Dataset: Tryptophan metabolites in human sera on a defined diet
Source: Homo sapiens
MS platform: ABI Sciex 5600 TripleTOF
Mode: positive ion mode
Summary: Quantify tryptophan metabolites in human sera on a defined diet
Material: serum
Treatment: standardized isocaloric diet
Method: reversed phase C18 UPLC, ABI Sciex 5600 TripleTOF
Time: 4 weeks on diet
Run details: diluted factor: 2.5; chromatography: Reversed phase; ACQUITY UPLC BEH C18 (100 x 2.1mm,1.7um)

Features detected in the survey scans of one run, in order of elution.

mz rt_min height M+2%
325.203 17.17 7.9e1 -
333.320 17.21 1.9e2 -
275.197 17.21 1.6e2 -
234.118 17.21 1.5e2 -
253.209 17.21 1.3e2 -
464.347 17.21 1.3e2 -
327.119 17.21 9.4e1 -
455.381 17.21 7.9e1 -
375.335 17.25 8.4e2 -
313.313 17.25 3.3e2 -
299.175 17.25 2.5e2 -
337.203 17.25 1.4e2 -
70.996 17.25 6.5e1 -
371.207 17.29 1.3e2 -
293.174 17.33 2.4e2 -
275.305 17.33 1.6e2 -
94.072 17.33 7.9e1 -
293.318 17.37 9.6e2 -
165.181 17.40 3.0e2 -
367.281 17.40 3.0e2 -
109.110 17.40 2.4e2 -
301.288 17.44 8.6e2 -
441.944 17.48 6.8e2 -
128.118 17.48 4.1e2 -
142.136 17.48 3.2e2 -
163.166 17.48 2.8e2 -
311.271 17.48 2.6e2 -
459.367 17.48 1.9e2 -
469.387 17.48 1.8e2 -
111.126 17.48 1.7e2 -
97.109 17.48 7.6e1 -
156.154 17.52 9.9e2 -
149.146 17.52 9.3e2 -
240.261 17.52 7.8e2 -
137.145 17.52 7.6e2 -
95.093 17.52 5.6e2 -
114.100 17.52 5.4e2 -
184.188 17.52 5.4e2 -
151.164 17.52 5.3e2 -
135.130 17.52 5.0e2 -
191.199 17.52 5.0e2 -
284.887 17.52 4.9e2 -
121.112 17.52 4.8e2 -
177.183 17.52 4.3e2 -
223.193 17.52 4.3e2 -
123.127 17.52 4.0e2 -
181.177 17.52 3.9e2 -
91.061 17.52 3.5e2 -
175.166 17.52 2.9e2 -
111.090 17.52 2.3e2 -
81.076 17.52 2.0e2 -
125.105 17.52 1.6e2 -
107.094 17.52 1.1e2 -
495.393 17.56 8.6e2 -
401.390 17.56 6.8e2 -
163.164 17.56 3.0e2 -
489.418 17.60 7.3e2 -
449.419 17.60 6.0e2 -
394.345 17.60 5.3e2 -
451.434 17.60 3.9e2 -
153.144 17.60 2.4e2 -
213.208 17.60 1.4e2 -
297.280 17.63 2.3e2 -
473.404 17.63 1.9e2 -
294.323 17.63 1.8e2 -
139.124 17.63 1.7e2 -
417.348 17.63 1.3e2 -
143.121 17.63 1.1e2 -
433.384 17.67 1.0e3 -
441.352 17.67 8.4e2 -
419.367 17.67 8.1e2 -
186.077 17.67 7.9e2 -
467.421 17.67 6.4e2 -
124.098 17.67 6.2e2 -
250.207 17.67 6.1e2 -
342.823 17.67 6.0e2 -
329.310 17.67 5.8e2 -
217.129 17.67 5.7e2 -
239.262 17.67 5.6e2 -
108.090 17.67 5.0e2 -
263.267 17.67 5.0e2 -
355.333 17.67 4.8e2 -
199.189 17.67 4.7e2 -
436.397 17.67 4.4e2 -
98.969 17.67 4.2e2 -
450.351 17.67 3.8e2 -
367.379 17.67 3.7e2 -
394.311 17.67 3.5e2 -
236.193 17.67 3.3e2 -
293.212 17.67 3.3e2 -
352.220 17.67 3.3e2 -
280.295 17.67 3.3e2 -
336.367 17.67 3.1e2 -
384.794 17.67 3.0e2 -
150.142 17.67 3.0e2 -
126.972 17.67 2.9e2 -
167.087 17.67 2.8e2 -
171.156 17.67 2.8e2 -
336.320 17.67 2.7e2 -
179.162 17.67 2.4e2 -
